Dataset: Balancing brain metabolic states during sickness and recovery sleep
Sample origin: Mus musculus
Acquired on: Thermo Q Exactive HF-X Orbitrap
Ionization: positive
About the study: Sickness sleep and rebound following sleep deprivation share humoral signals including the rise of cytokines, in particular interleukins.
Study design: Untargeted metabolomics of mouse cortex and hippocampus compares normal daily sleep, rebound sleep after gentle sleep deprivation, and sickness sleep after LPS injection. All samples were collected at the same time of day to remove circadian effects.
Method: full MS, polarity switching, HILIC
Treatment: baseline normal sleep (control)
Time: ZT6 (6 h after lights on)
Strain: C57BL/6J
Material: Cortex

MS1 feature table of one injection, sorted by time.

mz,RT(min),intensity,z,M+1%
212.070,13.12,3.2e5,-,-
193.976,13.12,3.2e5,-,-
176.976,13.16,9.4e5,-,-
137.060,13.17,1.1e6,1,7
132.102,13.19,2.3e6,-,-
352.948,13.19,4.4e5,-,-
95.997,13.19,2.6e5,-,-
536.884,13.21,6.4e5,-,-
904.770,13.23,7.6e5,-,-
152.071,13.23,6.6e5,-,-
232.165,13.23,4.2e5,-,-
176.978,13.25,2.8e5,-,-
130.050,13.32,2.3e6,-,-
98.984,13.32,1.6e6,-,-
176.990,13.32,8.7e5,-,-
193.993,13.32,3.9e5,-,-
352.988,13.32,3.1e5,-,-
95.997,13.32,2.6e5,-,-
198.953,13.34,3.2e6,-,-
176.954,13.36,3.3e5,-,-
122.081,13.38,3.1e6,-,-
124.087,13.38,1.9e6,-,-
176.990,13.38,8.0e5,-,-
194.019,13.38,3.0e5,-,-
147.113,13.40,2.3e6,-,-
352.922,13.40,4.8e5,-,-
130.086,13.42,1.8e6,-,-
135.102,13.44,3.0e6,-,-
176.967,13.44,1.0e6,-,-
193.993,13.44,3.9e5,-,-
128.107,13.45,2.0e6,-,-
352.881,13.45,2.8e5,-,-
176.952,13.47,7.8e5,-,-
212.070,13.47,3.6e5,-,-
119.085,13.47,3.3e5,-,-
130.086,13.49,3.1e6,1,5
499.040,13.49,1.4e6,1,10
212.089,13.49,5.0e5,-,-
323.076,13.49,4.1e5,-,-
176.964,13.49,3.4e5,-,-
850.967,13.49,3.1e5,-,-
137.103,13.51,1.3e6,-,-
84.081,13.51,1.2e6,1,8
507.054,13.51,7.8e5,-,-
675.004,13.51,7.0e5,-,-
239.106,13.51,2.6e5,-,-
176.984,13.51,2.6e5,-,-
155.127,13.53,4.0e6,-,-
90.095,13.53,7.5e5,-,-
683.018,13.53,3.2e5,-,-
171.113,13.55,3.1e6,-,-
122.081,13.55,3.0e6,-,-
212.090,13.55,4.7e5,-,-
199.987,13.59,2.1e6,-,-
98.984,13.60,1.5e6,-,-
122.081,13.64,3.1e6,-,-
132.102,13.64,2.6e6,-,-
352.988,13.64,2.6e5,-,-
193.993,13.66,3.3e5,-,-
217.107,13.68,3.0e6,-,-
124.087,13.68,1.8e6,-,-
135.102,13.70,3.5e6,-,-
128.107,13.70,2.2e6,-,-
130.589,13.70,6.1e5,-,-
122.076,13.70,3.8e5,-,-
614.816,13.70,2.7e5,-,-
592.834,13.72,3.0e6,-,-
433.896,13.72,2.7e6,-,-
274.959,13.72,1.4e6,-,-
768.797,13.72,1.3e6,-,-
944.761,13.72,5.5e5,-,-
609.860,13.72,4.3e5,-,-
260.171,13.74,3.1e5,-,-
212.098,13.75,9.5e5,-,-
194.001,13.75,7.9e5,-,-
212.102,13.75,4.1e5,-,-
193.976,13.75,2.7e5,-,-
417.865,13.77,1.3e6,-,-
176.966,13.77,9.0e5,-,-
176.952,13.77,7.5e5,-,-
434.891,13.77,4.7e5,-,-
593.828,13.77,3.2e5,-,-
212.070,13.77,3.2e5,-,-
124.097,13.79,2.8e6,-,-
98.984,13.83,1.5e6,-,-
176.989,13.83,4.9e5,-,-
513.863,13.85,3.1e6,-,-
354.925,13.85,1.3e6,-,-
848.763,13.85,9.7e5,-,-
689.826,13.85,9.1e5,-,-
672.799,13.85,8.4e5,-,-
496.836,13.85,4.1e5,-,-
352.946,13.85,3.4e5,-,-
339.903,13.85,2.6e5,-,-
176.967,13.89,8.2e5,-,-
212.090,13.89,4.0e5,-,-
193.993,13.89,3.7e5,-,-
177.102,13.89,3.6e5,-,-
518.818,13.89,2.5e5,-,-
114.066,13.92,2.3e6,-,-
